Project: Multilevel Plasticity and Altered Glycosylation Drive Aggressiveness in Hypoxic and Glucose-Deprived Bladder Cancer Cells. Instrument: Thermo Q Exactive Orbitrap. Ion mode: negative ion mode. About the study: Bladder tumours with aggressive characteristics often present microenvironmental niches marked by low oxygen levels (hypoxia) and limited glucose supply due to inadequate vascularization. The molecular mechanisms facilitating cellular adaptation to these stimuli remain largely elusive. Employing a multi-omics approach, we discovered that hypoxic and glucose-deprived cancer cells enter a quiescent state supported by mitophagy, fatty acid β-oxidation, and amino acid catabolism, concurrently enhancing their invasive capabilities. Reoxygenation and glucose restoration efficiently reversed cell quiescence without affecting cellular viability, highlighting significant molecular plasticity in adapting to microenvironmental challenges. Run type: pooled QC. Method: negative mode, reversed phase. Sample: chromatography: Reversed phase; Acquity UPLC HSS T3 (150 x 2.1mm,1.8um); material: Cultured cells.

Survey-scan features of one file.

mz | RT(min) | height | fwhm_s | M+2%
214.8606 | 6.51 | 1.9e5 | 13 | -
187.8450 | 6.51 | 1.5e5 | 8 | -
189.8722 | 6.51 | 1.2e5 | 22 | -
201.1496 | 6.51 | 1.2e5 | 7 | -
189.8417 | 6.51 | 1.1e5 | 13 | -
278.9083 | 6.51 | 1.0e5 | 163 | -
449.8488 | 6.51 | 9.6e4 | 246 | -
190.9119 | 6.51 | 8.5e4 | 8 | -
146.9751 | 6.51 | 8.3e4 | 26 | -
296.8841 | 6.51 | 7.7e4 | 51 | -
112.9914 | 6.51 | 7.2e4 | 25 | -
216.8950 | 6.51 | 5.9e4 | 16 | -
211.9085 | 6.51 | 5.8e4 | 12 | -
101.9509 | 6.54 | 2.6e5 | 426 | -
198.8899 | 6.54 | 2.3e5 | 364 | -
187.8748 | 6.54 | 2.0e5 | 25 | -
189.8439 | 6.54 | 1.4e5 | 42 | -
146.9280 | 6.54 | 9.6e4 | 41 | -
190.9140 | 6.54 | 9.3e4 | 28 | -
146.9551 | 6.54 | 8.1e4 | 25 | -
224.8897 | 6.54 | 6.8e4 | 9 | -
112.9777 | 6.54 | 6.7e4 | 12 | -
241.8777 | 6.54 | 6.6e4 | 9 | -
160.8296 | 6.54 | 6.2e4 | 8 | -
227.1656 | 6.56 | 1.4e5 | 22 | -
274.8920 | 6.56 | 1.1e5 | 240 | -
187.8691 | 6.56 | 9.1e4 | 92 | -
216.8854 | 6.56 | 8.5e4 | 40 | -
142.8679 | 6.56 | 7.8e4 | 136 | -
101.9240 | 6.56 | 7.0e4 | 18 | -
169.8872 | 6.56 | 6.9e4 | 13 | -
182.8848 | 6.56 | 6.6e4 | 35 | -
154.8999 | 6.58 | 7.4e4 | 13 | -
422.9837 | 6.60 | 1.2e5 | 7 | -
226.9449 | 6.60 | 1.0e5 | 132 | -
208.8721 | 6.60 | 8.7e4 | 131 | -
353.0373 | 6.62 | 3.1e5 | 7 | -
282.9971 | 6.62 | 2.7e5 | 5 | -
277.0533 | 6.62 | 2.6e5 | 7 | -
159.8863 | 6.62 | 2.6e5 | 242 | -
